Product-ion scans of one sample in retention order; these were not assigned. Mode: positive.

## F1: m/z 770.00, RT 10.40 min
strong (>30%): 685.6514 684.6439 682.6378 668.6196 656.6223 593.2697 592.2624 564.2850 533.2581 185.1331 173.1321 145.1023 119.0875
medium (5-30%): 712.6797 683.6202 671.6323 666.6436 628.3757 613.4839 594.2903 594.2648 551.4990 535.4839 534.2692 460.2261 282.2788 213.1649 165.0908 163.1484 161.1325 159.1183 135.1192 133.0999 109.1019 95.0861 93.0697

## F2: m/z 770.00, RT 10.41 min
strong (>30%): 696.5342 685.6439 684.6474 682.6337 681.5936 671.6445 666.6364 656.6135 654.5997 594.2679 593.2698 534.2571 533.2538 283.2596 262.2526 187.1496 165.0887 159.1161 147.1154 133.1014
medium (5-30%): 714.5485 698.6417 668.6260 664.6224 628.3647 613.4694 609.2679 534.4910 313.2762 211.1425 189.1651 157.1026 145.1006 135.1202 107.0856 105.0728

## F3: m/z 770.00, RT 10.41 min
strong (>30%): 714.5467 696.5385 685.6403 684.6424 682.6392 668.6238 656.6158 593.2746 592.2646 533.2457 262.2558 213.1610 159.1160
medium (5-30%): 706.5986 702.4911 700.6584 670.6387 669.6161 666.6353 657.6316 654.5945 595.4700 594.2762 593.2435 534.2435 383.3246 341.3012 243.2041 217.1898 203.1806 161.1320 149.1315 145.1018 133.1003 119.0848 81.0688

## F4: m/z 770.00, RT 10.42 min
strong (>30%): 696.5258 685.6509 684.6439 682.6406 656.6196 593.2740 592.2537 564.2825 534.4948 533.2535 397.3822 121.1006
medium (5-30%): 712.6857 710.6632 682.6158 671.6430 670.6251 667.6409 666.6251 654.5985 628.3696 613.4914 552.4872 534.2542 341.3111 337.2664 313.2680 282.2814 280.2644 261.2225 219.1739 213.1619 187.1458 159.1146 119.0844 81.0695

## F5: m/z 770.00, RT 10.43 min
strong (>30%): 714.5466 710.6679 696.5298 684.6335 683.6437 682.6333 670.6383 664.6123 657.6212 656.6101 594.2854 593.2673 534.4877 534.2607 533.2515 335.2531 245.2229 177.1612 167.0710 145.1006 133.1023 121.1051 107.0857
medium (5-30%): 738.5801 736.5427 617.5030 613.4686 609.4620 592.2707 573.4947 565.2886 564.2890 549.4234 395.3809 262.2582 135.1207

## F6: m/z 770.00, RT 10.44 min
strong (>30%): 710.6463 696.5400 682.6279 656.6189 628.3820 613.4831 594.2804 593.2769 592.2661 551.4932 533.2593 335.2547 313.2774 282.2812 145.1023 133.1025 105.0707
medium (5-30%): 715.5488 714.5721 684.6540 670.6390 657.6215 654.6218 629.3786 577.5234 397.3839 283.2606 280.2568 262.2574 201.1572 187.1442 173.1311 171.1141 161.1306 149.1348 135.1161

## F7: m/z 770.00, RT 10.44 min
strong (>30%): 696.5322 684.6490 682.6396 670.6225 654.5959 613.4875 593.2737 592.2657 533.2526 339.2864 313.2699 283.2602 187.1438 149.1339 147.1135 145.1017 133.0995 119.0853 109.1004
medium (5-30%): 683.6241 666.6271 656.6108 594.2770 591.2558 552.4968 535.4851 534.4910 336.2618 335.2629 275.1993 215.1757 159.1121 153.0864 135.1172 123.0780 121.1001

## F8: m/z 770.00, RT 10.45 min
strong (>30%): 710.6714 696.5383 685.6613 684.6477 682.6307 656.6203 654.6091 614.4789 613.4800 593.2751 592.2683 591.4982 564.2866 534.4893 534.2538 533.2532 335.2636 313.2771 161.1321 133.1013
medium (5-30%): 698.6512 683.6490 670.6324 638.5852 594.2676 536.4999 395.3697 277.2194 274.1452 261.2207 259.2017 199.1535 149.1343 147.1198 145.1017 135.1164

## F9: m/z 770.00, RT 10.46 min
strong (>30%): 684.6473 682.6326 656.6194 614.4832 613.4796 595.4717 593.2759 592.2579 591.2563 534.2518 533.2512 335.2626 282.2790 262.2541 147.1171 135.1161 131.0833 107.0882
medium (5-30%): 714.5477 710.6548 685.6543 664.6190 654.6030 573.4862 564.2897 537.4928 534.4836 313.2762 283.2613 189.1594 175.1522 173.1317 161.1329 159.1173 145.1026 105.0715

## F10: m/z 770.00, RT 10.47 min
strong (>30%): 710.6595 684.6431 682.6310 656.6204 614.4863 613.4760 594.2776 593.2715 335.2594 313.2756
medium (5-30%): 714.5454 711.6609 700.6542 698.6449 685.6510 683.6336 664.6316 628.3677 611.4561 609.4500 609.2639 595.4772 592.2646 591.4958 575.5255 564.2875 534.4846 534.2576 533.2619 261.2188 185.1285 161.1327 159.1168 151.0750 145.1023 95.0888

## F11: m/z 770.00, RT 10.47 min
strong (>30%): 714.5541 685.6544 684.6487 682.6344 654.5992 614.4789 613.4850 595.4750 593.2741 534.2584 533.2542 337.2689 335.2607 173.1317 159.1169 147.1172
medium (5-30%): 700.6487 698.6720 696.6479 683.6348 665.6177 628.3849 615.4929 613.4453 611.4751 603.5318 594.2769 592.2792 313.2716 283.2559 282.2823 201.1676 175.1478 161.1356 149.1330 119.0855

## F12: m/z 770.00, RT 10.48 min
strong (>30%): 696.5443 684.6415 682.6331 670.6364 656.6145 613.4894 613.4660 594.2596 593.2757 592.2642 573.4854 533.2563 335.2601 282.2775 229.1946 187.1454 159.1163 149.1328 147.1194 135.1187 133.1004 119.0834 109.0993
medium (5-30%): 685.6386 683.6444 666.6432 615.4907 614.4931 594.2823 534.2462 337.2717 313.2756 175.1489 161.1359 121.0997 105.0692

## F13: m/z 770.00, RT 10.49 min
strong (>30%): 684.6478 654.5956 613.4802 593.2723 592.2720 533.2557 335.2559 313.2755 159.1168
medium (5-30%): 698.6400 696.5368 685.6485 683.6383 682.6322 680.6290 656.6198 614.4888 595.4706 594.2886 591.5015 564.2755 550.2624 535.4867 336.2559 311.2849 280.2640 255.2256 215.1782 161.1375 149.1333 147.1180 145.0998 135.1178 119.0866 109.1005 105.0683

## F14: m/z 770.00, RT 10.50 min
strong (>30%): 710.6625 700.6348 685.6524 684.6591 682.6308 670.6295 657.6160 656.6146 654.6189 614.4845 613.4765 593.2745 534.4899 533.2505 337.2737 336.2613 335.2557 313.2784 189.1631 161.1333 147.1199 119.0866 107.0858 95.0844
medium (5-30%): 696.5410 684.6024 670.6517 594.2818 592.2652 564.2806 297.2491 262.2583 185.1322 135.1169 123.0787 121.1037

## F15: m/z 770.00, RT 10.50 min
strong (>30%): 714.5452 710.6648 685.6541 684.6414 682.6194 668.6208 656.6125 654.6035 614.4825 613.4883 593.2773 593.2563 564.2844 533.2559 336.2590 335.2582 313.2722 259.2083 135.1182 133.1010 123.1173 121.1032
medium (5-30%): 683.6412 670.6364 666.6255 657.6183 652.6112 613.4692 314.2849 301.1631 298.2719 255.2071 201.1639 185.1325 161.1316 95.0862

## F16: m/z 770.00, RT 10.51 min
strong (>30%): 684.6395 682.6395 656.6079 654.6023 613.4777 593.2757 533.2593 335.2586 119.0851
medium (5-30%): 685.6610 683.6324 682.6082 670.6278 614.4847 611.4666 594.2769 592.5052 564.2870 552.5076 534.4908 534.2556 533.2328 395.3729 339.2901 336.2541 313.2775 282.2755 261.2216 259.2043 189.1602 187.1448 173.1278 149.1364 147.1146 145.0993 135.1186

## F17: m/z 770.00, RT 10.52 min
strong (>30%): 684.6457 682.6350 654.5911 613.4858 593.2682 533.2477 335.2595
medium (5-30%): 749.5985 742.6341 700.6406 685.6491 683.6418 664.6125 656.6258 629.3806 614.4881 611.4669 594.2765 592.2772 564.2850 562.5123 397.3735 339.2841 337.2796 316.2846 314.2791 313.2763 269.2367 231.2026 173.1344 163.1514 159.1202 149.1288 145.1028 133.0975 121.1014

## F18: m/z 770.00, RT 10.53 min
strong (>30%): 697.5374 684.6464 684.6155 682.6456 682.6235 670.6298 656.6060 613.4802 611.4730 595.4788 594.2768 593.2697 592.2643 564.2858 534.4813 534.2574 533.2472 397.3781 335.2581 313.2733 299.2628 262.2517 187.1471 165.0970 149.1331 147.1147 145.1017 119.0862 109.1004 95.0857
medium (5-30%): 261.2271 261.2151 163.1445 159.1167 135.1193 107.0856

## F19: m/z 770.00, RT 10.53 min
strong (>30%): 698.6615 684.6509 682.6271 666.6326 655.6053 614.4894 613.4792 612.4661 611.4644 593.2746 592.2682 573.4861 534.4905 534.2488 397.3806 339.2920 335.2571 313.2714 161.1340 147.1171 135.1152 119.0861 109.1004
medium (5-30%): 683.6365 668.6508 654.6076 628.3846 610.4698 564.2645 336.2645 213.1690 201.1564 173.1337 163.1487 107.0834 105.0687

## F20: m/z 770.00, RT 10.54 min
strong (>30%): 684.6448 683.6350 682.6271 656.6186 654.5925 613.4720 611.4697 593.2784 592.2674 564.2856 533.2563 335.2599 318.2963 313.2728 283.2663
medium (5-30%): 712.6467 710.6521 698.6445 685.6461 615.4923 614.4925 534.4842 395.3627 369.2443 282.2768 280.2605 191.1079 175.1488 163.1150 161.1328 149.1336 147.1180 135.1174 121.1035 109.1005 95.0842

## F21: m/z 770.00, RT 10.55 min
strong (>30%): 698.6566 684.6479 682.6347 670.6306 654.6016 611.4589 593.2766 533.2499 335.2573 313.2727 283.2627 282.2755 199.1472 159.1198 147.1194 135.1173 81.0698
medium (5-30%): 668.6230 665.6172 656.6194 648.6105 614.4692 613.4842 595.4752 592.2675 564.2918 425.3315 337.2777 336.2599 262.2539 201.1667 163.1520 149.1323 107.0850 105.0699 95.0853

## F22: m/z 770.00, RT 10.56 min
strong (>30%): 712.6982 710.6364 685.6442 684.6484 683.6427 682.6284 666.6155 655.5971 654.6055 636.5935 628.3770 614.4838 613.4679 612.4729 611.4691 594.2817 593.2750 592.2628 534.2616 533.2538 429.3726 335.2540 313.2701 262.2535 211.1503 203.1400 191.1747 187.1463 185.1334 175.1475 163.1497 159.1172 147.1186 121.0989 119.0882 93.0701

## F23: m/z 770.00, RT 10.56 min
strong (>30%): 685.6476 684.6182 683.6328 682.6259 670.6295 654.6018 612.4685 611.4688 594.2617 593.2715 592.2530 564.2867 535.2556 533.2564 337.2686 335.2559 262.2581 159.1153 145.1022 135.1188
medium (5-30%): 698.6716 684.6533 668.6241 628.3679 595.4622 592.2782 551.5051 550.2750 534.4827 313.2785 283.2704 259.2073 163.1484 161.1348 133.0998 81.0692

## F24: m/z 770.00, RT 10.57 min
strong (>30%): 698.6467 684.6442 682.6307 655.6082 654.5991 613.4780 611.4729 594.2834 593.2736 564.2863 533.2606 335.2535 283.2606 175.1472 159.1146 147.1186 145.1047 121.1005
medium (5-30%): 712.6801 696.6364 685.6436 683.6286 670.6414 670.6161 666.6337 665.6349 636.5897 628.3806 592.2645 534.2528 313.2767 311.2710 262.2544 201.1609 135.1150 133.1021

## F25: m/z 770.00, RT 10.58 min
strong (>30%): 698.6544 685.6548 684.6506 682.6253 665.6118 657.6114 654.6044 628.3648 613.4778 612.4651 611.4766 594.2700 593.2719 592.2515 564.2919 459.2161 335.2578 313.2794 283.2608 259.2074 159.1174 145.1015 121.1008 119.0862
medium (5-30%): 684.6212 683.6326 666.6345 592.2777 533.2596 341.3040 241.1935 201.1572 173.1275 125.0960 109.1013 81.0681

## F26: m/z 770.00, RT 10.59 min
strong (>30%): 699.6630 685.6423 684.6450 682.6380 656.5880 655.5970 654.6013 617.5175 613.4790 611.4636 594.2701 593.2762 592.2650 575.4928 534.4808 533.2499 335.2579 313.2736 283.2664 282.2774 261.2162 189.1636 187.1485 163.1498 161.1305 159.1165 145.1020 119.0859
medium (5-30%): 696.6499 683.6556 666.6249 564.2867 535.4979 203.1791 149.0241 133.1003

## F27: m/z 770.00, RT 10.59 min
strong (>30%): 685.6525 684.6469 682.6340 666.6443 654.5959 593.2932 593.2699 533.2531 335.2576 313.2679 283.2631 262.2516 133.1011 95.0858
medium (5-30%): 698.6685 683.6375 656.6117 636.5881 611.4702 594.2729 592.2728 564.2883 551.4993 550.2710 534.4797 337.2723 187.1451 173.1321 159.1151 149.1309 147.1187 145.1000 124.0864 121.1031 109.1016 107.0844

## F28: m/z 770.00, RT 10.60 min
strong (>30%): 684.6487 682.6338 666.6277 655.5983 654.6063 593.2727 564.2891 534.2644 533.2532 335.2585 313.2708 283.2635 262.2543 159.1162 133.1032
medium (5-30%): 696.6484 685.6522 664.6119 656.6177 636.6017 611.4515 603.5436 595.4704 594.2816 552.5005 550.2745 534.4900 459.2153 429.3669 397.3753 257.2234 161.1325 145.1004 107.0884 95.0861 81.0703

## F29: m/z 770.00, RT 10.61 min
strong (>30%): 685.6608 684.6457 682.6379 656.6052 654.6122 593.2808 564.2903 550.2693 535.4862 533.2526 335.2556 187.1465 177.1648 161.1333 159.1154
medium (5-30%): 712.6892 696.6548 685.6254 683.6368 670.6264 666.6387 628.3739 552.4999 551.2791 534.5016 425.3290 341.2982 313.2749 283.2619 269.2260 165.0915 163.1462 149.1329 109.1029 107.0862 105.0711

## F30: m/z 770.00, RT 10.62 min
strong (>30%): 654.6031 593.2780 550.2706 533.2495 335.2621 159.1172
medium (5-30%): 710.6653 696.6600 684.6329 683.6357 668.6232 656.6182 655.6086 613.4832 594.2862 593.2587 551.2656 535.5016 534.4836 534.2562 516.4686 512.3729 460.2115 397.3761 313.2797 311.2939 283.2617 283.2431 281.0436 197.1288 165.0943 161.1344 149.1345 135.1183 133.1023 95.0869

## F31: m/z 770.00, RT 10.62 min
strong (>30%): 593.2745 551.2747 550.2701
medium (5-30%): 710.6694 697.6569 696.6463 696.5376 685.6518 684.6464 670.6373 657.6169 613.4841 609.4489 591.4911 564.2822 552.2801 534.4853 533.2624 512.3760 335.2610 283.2614 283.2375 262.2546 245.2232 201.1615 187.1484 185.1378 175.1472 173.1352 159.1159 149.1313 147.1162 143.1166 135.1170 119.0857 105.0696

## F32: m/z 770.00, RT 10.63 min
strong (>30%): 551.2734 550.2671
medium (5-30%): 710.6566 698.6708 696.6410 685.6460 684.6460 682.6354 666.6451 654.6037 611.4620 610.4741 594.2811 593.2714 592.2639 564.2870 552.5044 552.2665 535.4958 534.4839 533.2446 337.2712 335.2567 284.2439 283.2499 280.0354 269.2474 262.2528 255.2050 187.1458 157.1226 143.1169 135.1167 123.1140 109.1006 95.0844

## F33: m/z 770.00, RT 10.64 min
strong (>30%): 551.2740 550.2679
medium (5-30%): 685.6570 684.6433 682.6304 666.6369 664.6238 657.6183 636.5891 594.2821 593.2751 564.2876 552.2709 535.4846 534.4825 533.2593 395.3654 335.2554 283.2627 283.2387 280.0397 255.2078 248.0667 157.1228 131.0839 119.0870
weak (<5%): 656.6138 591.4976 187.1509 145.0990 135.1164 133.1011 125.1095 109.1019 105.0711 95.0826

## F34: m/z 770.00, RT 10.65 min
strong (>30%): 551.2657 550.2676
medium (5-30%): 684.6428 682.6245 654.6071 594.2747 593.2751 592.2577 564.2856 552.4968 552.2680 535.4924 534.4882 533.2600 283.2368 280.0408 262.2518 255.2068 248.0655 109.1013
weak (<5%): 698.5844 664.6209 655.6016 628.3797 534.2450 397.3826 341.3041 313.2715 280.2619 187.1517 173.1310 161.1341 159.1180 157.1193 147.1189 121.1023

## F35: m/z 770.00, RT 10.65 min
strong (>30%): 551.2716 550.2729 534.4850
medium (5-30%): 710.6644 698.6698 685.6500 684.6453 683.6364 682.6348 670.5958 655.6067 654.5986 636.5959 593.2704 592.2638 564.2761 552.4999 552.2806 535.4958 535.4377 533.2575 516.4786 396.3704 335.2518 283.2636 283.2382 262.2532 173.1332 161.1335 157.1206 157.1012 145.1011 135.1175 121.1015 119.0862 107.0832

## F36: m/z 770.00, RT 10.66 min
strong (>30%): 551.2715 550.2670 534.4852
medium (5-30%): 698.6505 684.6448 682.6403 654.5969 636.5873 593.3002 593.2733 592.2635 564.2881 552.5018 552.2719 535.4849 534.2521 533.2512 516.4823 283.2600 283.2328 282.2821 262.2520 255.2317 255.2107 175.1493 161.1313 147.1176 135.1164 133.1029 119.0852 109.1018 79.0549
weak (<5%): 666.6380 613.4664 313.2691 163.1100

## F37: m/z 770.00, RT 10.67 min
strong (>30%): 593.2737 551.2723 550.2711 534.4865
medium (5-30%): 685.6542 684.6426 682.6372 670.6186 655.5981 654.6010 613.4700 595.4581 594.2808 592.2739 564.2798 553.4910 552.5004 552.2555 549.4776 535.4886 534.4525 534.2554 533.2491 516.4788 339.2902 283.2642 283.2322 280.2663 262.2537 203.1786 175.1463 159.1210 135.1160 121.1017 109.1005 105.0725

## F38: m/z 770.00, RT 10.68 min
strong (>30%): 684.6473 682.6287 593.2774 552.5031 551.2725 550.2686 535.4898 534.4852 533.2569 283.2593 262.2527
medium (5-30%): 696.6439 683.6342 666.6378 656.6180 654.5961 595.4685 594.2783 552.4834 551.5157 550.2250 534.2573 516.4774 335.2573 311.2897 283.2375 280.2686 255.2089 175.1506 163.1477 159.1173 145.0967 135.1134 121.1024 119.0860 105.0723

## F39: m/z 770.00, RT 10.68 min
strong (>30%): 684.6442 682.6265 593.2697 552.4953 550.2642 535.4935 534.4880 533.2496 262.2522
medium (5-30%): 685.6455 666.6355 656.6151 654.5940 613.4904 594.2827 592.2721 565.2861 564.2748 534.2475 516.4738 445.3695 397.3827 283.2621 283.2397 282.2821 280.0445 189.0891 187.1461 173.1325 159.1183 149.1339 147.1169 145.1025 133.1022 121.1014 107.0861

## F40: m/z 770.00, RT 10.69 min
strong (>30%): 682.6360 594.2806 593.2791 552.4925 550.2651 535.4918 534.4800 533.2611 516.4772 283.2638 262.2516
medium (5-30%): 696.6454 684.6669 684.6339 664.6163 654.6164 654.5870 636.5930 592.2576 565.2927 564.2882 551.2673 534.5000 425.3304 335.2584 313.2774 309.2834 298.2753 203.1778 175.1492 159.1174 149.1348 133.1003 121.1017 119.0843 109.1020

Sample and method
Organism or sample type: Sceletium
Method: UPLC BEH C18, Synapt G2 qToF, ESI positive, MSE
Extract: methanol
Material: leaf
Dataset: Sceletium Molecular Networking - All Data
